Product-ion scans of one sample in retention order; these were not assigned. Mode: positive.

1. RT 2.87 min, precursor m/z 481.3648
58.0709=0.05  59.0641=0.02  195.0324=0.27  294.3171=0.42  298.0804=0.08  312.3302=0.08  463.3980=0.06  481.3603=1.00

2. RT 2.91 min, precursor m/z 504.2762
118.9220=0.02  161.9591=0.02  281.1954=0.03  387.1960=0.03  443.2237=0.86  461.2209=0.10  461.2474=0.03  502.6862=0.04  504.2777=1.00

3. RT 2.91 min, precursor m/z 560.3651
104.1049=0.14  146.9785=0.02  195.0359=0.09  327.1919=0.05  355.3186=0.02  366.2704=0.03  501.2978=0.43  501.3244=0.08  519.2560=0.16  560.3732=1.00

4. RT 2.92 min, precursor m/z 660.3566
116.9699=0.11  195.0351=1.00  294.3248=0.07  448.3232=0.08  466.3283=0.68  599.2527=0.09  602.2493=0.09  660.3506=0.60

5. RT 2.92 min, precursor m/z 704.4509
184.0733=0.09  185.0732=0.01  195.0369=0.01  510.3004=0.18  510.3308=0.01  510.3947=0.08  521.3808=0.11  585.3218=0.06  645.3479=0.05  645.3708=0.06  645.3999=0.08  686.4932=0.07  687.4286=0.03  704.4446=1.00

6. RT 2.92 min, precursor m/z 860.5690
184.0698=0.03  443.2279=0.05  504.2780=0.10  646.3965=0.03  659.4445=0.03  760.4094=0.01  772.4334=0.01  789.4925=0.02  799.4835=0.01  799.5240=0.21  800.5875=0.01  801.4698=0.01  814.5375=0.01  824.5381=0.02  825.5004=0.05  842.4938=0.01  842.5622=0.08  860.5613=1.00

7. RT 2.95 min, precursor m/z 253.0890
59.0637=0.45  88.9388=0.03  114.9526=0.03  116.9682=0.76  134.9783=0.05  152.9902=0.03  195.0359=1.00  253.0892=0.10

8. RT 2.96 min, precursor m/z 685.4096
184.0682=0.01  187.1118=0.09  195.0430=0.02  267.1740=0.02  269.1897=0.04  269.2162=0.02  271.2057=0.02  342.0192=0.03  371.2240=0.02  389.2302=0.04  389.2542=0.01  403.2320=0.02  431.3463=0.02  544.4057=0.01  625.2696=0.01  685.4117=1.00

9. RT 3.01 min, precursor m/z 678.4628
125.0014=0.01  184.0731=0.22  277.2125=0.01  293.2145=0.01  337.2660=0.01  351.2487=0.01  367.2407=0.02  384.2473=0.01  477.3547=0.01  506.3543=0.01  580.5353=0.01  581.2538=0.01  617.4073=0.01  618.1737=0.03  618.2939=0.01  618.3794=0.01  635.3076=0.01  637.2975=0.01  637.3123=0.02  637.3483=0.01  642.4117=0.01  643.4563=0.10  660.4532=0.01  661.4667=0.03  676.3277=0.01  678.4699=1.00

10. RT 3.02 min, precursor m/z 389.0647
116.9685=0.32  134.9788=0.04  195.0356=1.00  371.0534=0.18  389.0648=0.05

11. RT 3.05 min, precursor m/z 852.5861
184.0717=0.11  195.0366=0.16  227.1326=0.24  293.2113=0.69  491.3608=0.14  505.3495=0.16  506.3560=0.33  507.3359=0.21  507.3563=0.47  521.3525=0.21  522.3707=0.11  559.3573=0.11  616.1671=0.16  643.4387=0.22  643.4596=0.20  645.4614=0.16  658.3244=0.12  658.4366=0.12  659.4479=0.19  693.4747=0.34  757.5013=0.13  783.5413=0.09  783.5649=0.09  791.4861=0.09  792.5480=0.13  793.4707=0.37  799.5638=0.58  801.5424=0.22  816.3467=0.18  816.4757=0.09  816.6047=0.37  817.5347=0.50  817.5644=1.00  834.5321=0.84  834.5801=0.21  850.5512=0.46

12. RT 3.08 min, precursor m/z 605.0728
217.0175=1.00  411.0472=0.90  587.0505=0.25  605.0752=0.22

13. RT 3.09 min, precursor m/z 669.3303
195.0349=0.09  211.1526=0.06  313.1193=0.02  339.8782=0.05  355.8806=0.14  369.1801=0.02  371.2225=0.10  371.8736=0.08  440.9854=0.10  441.9893=0.45  609.0707=0.09  613.2677=0.13  617.9822=0.13  618.0137=0.06  634.9858=0.06  635.0107=0.06  669.3282=1.00

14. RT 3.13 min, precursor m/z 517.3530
59.0668=0.05  132.0455=0.01  148.8910=0.02  149.0735=0.01  193.0482=0.07  232.9837=0.13  250.9973=0.10  310.2790=0.05  336.1463=0.02  347.2903=0.03  378.3376=0.04  387.3171=0.02  455.3671=0.03  457.1840=0.03  457.3326=0.05  473.3583=0.16  499.3589=0.14  517.3502=1.00

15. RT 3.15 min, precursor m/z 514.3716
60.0614=0.04  69.0781=0.06  81.0746=0.07  95.0850=0.04  95.0995=0.06  123.1154=0.03  151.1465=0.15  153.0930=0.51  153.1047=0.09  167.1047=0.06  207.2160=0.14  280.2787=0.04  339.2958=0.09  471.2798=0.11  473.3767=0.22  497.3432=0.06  514.3732=1.00

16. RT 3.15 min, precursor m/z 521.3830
59.0648=0.03  135.0489=0.02  293.2053=0.07  327.2802=0.10  401.3023=0.06  401.3348=0.03  443.3479=0.09  443.3630=0.09  443.3820=0.03  461.3686=0.51  461.4041=0.12  485.3893=0.03  503.3731=0.46  521.3832=1.00

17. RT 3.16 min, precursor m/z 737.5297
59.0624=0.24  184.0731=0.04  333.1888=0.46  370.2296=0.05  452.9890=0.53  521.2861=0.13  543.2961=0.39  543.3214=0.19  543.3690=0.19  565.3632=0.50  605.5090=0.14  619.3660=0.07  677.4079=0.44  677.4774=0.22  717.0045=0.60  719.4335=0.07  719.4524=0.15  719.5255=0.11  737.5283=1.00

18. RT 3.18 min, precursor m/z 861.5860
232.9819=0.07  325.0311=0.09  503.2376=0.49  517.2567=0.17  521.2444=0.04  575.4340=0.02  577.2741=1.00  825.5146=0.04  858.7971=0.02

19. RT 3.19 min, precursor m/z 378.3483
95.0590=0.12  112.0879=0.09  295.1784=0.02  342.2893=0.04  360.3436=0.04  361.3189=0.01  378.3469=1.00

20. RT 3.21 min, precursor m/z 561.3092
217.0173=1.00  367.2791=0.07  501.2775=0.08  501.3572=0.03  519.2883=0.02  520.2701=0.02  561.3119=0.22

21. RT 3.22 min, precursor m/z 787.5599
309.2095=0.22  327.2222=0.03  383.2481=0.09  401.2595=0.06  443.2685=0.96  635.4919=0.07  653.5011=0.08  727.5392=0.39  787.5588=1.00

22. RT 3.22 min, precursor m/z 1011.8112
309.2095=0.05  383.2472=0.02  635.4952=0.03  653.5019=0.03  667.5187=0.95  727.5394=0.14  1011.8112=1.00

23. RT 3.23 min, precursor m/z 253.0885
59.0642=0.46  88.9375=0.03  114.9517=0.03  116.9684=0.86  134.9788=0.07  152.9898=0.02  195.0358=1.00  253.0889=0.09

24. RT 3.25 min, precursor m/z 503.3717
195.0365=0.01  247.0974=0.01  309.2090=0.15  309.2369=0.01  323.2263=0.13  323.2558=0.02  327.2177=0.01  341.2455=0.03  383.2472=0.07  443.2680=0.21  443.3735=0.01  485.3756=0.04  501.7758=0.06  503.3711=1.00

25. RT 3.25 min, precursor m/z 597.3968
219.1742=1.00  403.2052=0.02  496.1990=0.04  580.3788=0.04  597.3990=0.64

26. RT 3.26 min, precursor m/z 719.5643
184.0728=0.06  367.2665=0.02  409.1760=0.03  435.0215=0.06  437.2567=0.07  525.3749=0.10  545.3687=0.10  599.2532=0.10  621.2389=0.03  659.2729=0.08  677.2979=0.82  717.5583=0.06  719.5587=1.00

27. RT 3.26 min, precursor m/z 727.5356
309.2105=0.11  323.2271=0.05  383.2436=0.08  441.9871=0.03  443.2718=0.09  607.5021=0.08  667.5193=1.00  668.5233=0.02

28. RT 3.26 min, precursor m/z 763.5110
309.2023=0.12  309.2159=0.12  645.4183=0.12  653.4996=0.12  657.4216=0.12  703.4583=0.31  703.4748=0.69  705.4617=1.00  705.4929=0.47  722.4509=0.47  727.5267=0.25  727.5572=0.32  740.5475=0.13  745.4268=0.13  745.4962=0.19  745.5173=0.19  746.4960=0.06

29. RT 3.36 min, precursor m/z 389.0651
116.9688=0.32  134.9790=0.04  152.9892=0.02  195.0366=1.00  371.0550=0.17  389.0650=0.04

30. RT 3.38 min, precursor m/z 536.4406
176.0719=0.12  414.3776=0.03  442.3756=0.12  460.3812=0.41  478.3871=1.00  536.4381=0.85

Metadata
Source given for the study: Homo sapiens/Rattus norvegicus
Study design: Plasma from obese breast cancer survivors in a clinical weight loss study (low carbohydrate or low fat diet) was profiled by LC-MS, alongside rat plasma and mammary fat pad tissue from a parallel weight loss model.
Method: QTOF positive mode
Data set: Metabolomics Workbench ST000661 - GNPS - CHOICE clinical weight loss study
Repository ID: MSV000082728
